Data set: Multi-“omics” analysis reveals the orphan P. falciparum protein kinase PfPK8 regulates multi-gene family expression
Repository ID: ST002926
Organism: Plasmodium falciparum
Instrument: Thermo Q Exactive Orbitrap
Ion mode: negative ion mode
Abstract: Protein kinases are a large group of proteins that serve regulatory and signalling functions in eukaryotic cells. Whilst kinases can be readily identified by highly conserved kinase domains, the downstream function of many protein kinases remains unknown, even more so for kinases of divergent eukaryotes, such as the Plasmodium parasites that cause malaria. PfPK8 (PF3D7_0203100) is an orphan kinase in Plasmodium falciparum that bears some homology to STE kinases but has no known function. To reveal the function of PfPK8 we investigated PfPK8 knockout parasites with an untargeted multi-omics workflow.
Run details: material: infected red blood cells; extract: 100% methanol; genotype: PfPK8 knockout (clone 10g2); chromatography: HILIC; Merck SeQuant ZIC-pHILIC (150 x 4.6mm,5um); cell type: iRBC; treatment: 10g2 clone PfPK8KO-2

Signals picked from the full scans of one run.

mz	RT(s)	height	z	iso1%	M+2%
285.065	255	1.1e5	-	-	-
201.150	255	1.1e5	-	-	-
459.202	255	1.0e5	-	-	-
727.515	255	9.4e4	-	-	-
273.134	255	6.4e4	-	-	-
193.100	255	6.3e4	-	-	-
296.295	255	5.3e4	-	-	-
213.077	255	4.9e4	-	-	-
221.082	255	3.7e5	-	-	-
751.547	255	1.4e5	-	-	-
866.562	255	1.4e5	-	-	-
781.544	255	1.4e5	-	-	-
228.124	255	1.2e5	-	-	-
287.186	255	1.1e5	-	-	-
94.067	255	6.9e4	-	-	-
830.590	255	6.3e4	-	-	-
522.284	256	3.2e5	1	18	-
619.290	256	1.2e5	-	-	-
872.598	256	1.2e5	-	-	-
355.249	256	9.9e4	-	-	-
330.273	256	5.9e4	-	-	-
597.305	257	4.9e5	1	32	-
524.299	257	4.4e5	-	-	-
357.301	257	4.0e5	1	33	-
101.061	257	3.2e5	-	-	-
255.268	257	2.9e5	-	-	-
283.306	257	2.6e5	-	-	-
253.145	257	2.1e5	-	-	-
179.057	257	1.6e5	-	-	-
382.333	257	1.5e5	-	-	-
401.290	257	1.3e5	-	-	-
405.312	257	1.2e5	-	-	-
243.196	257	1.2e5	-	-	-
239.034	257	1.2e5	-	-	-
809.576	257	1.2e5	-	-	-
281.216	257	1.1e5	-	-	-
223.005	257	1.0e5	-	-	-
285.135	257	9.2e4	-	-	-
255.189	257	9.0e4	-	-	-
297.170	257	6.2e4	-	-	-
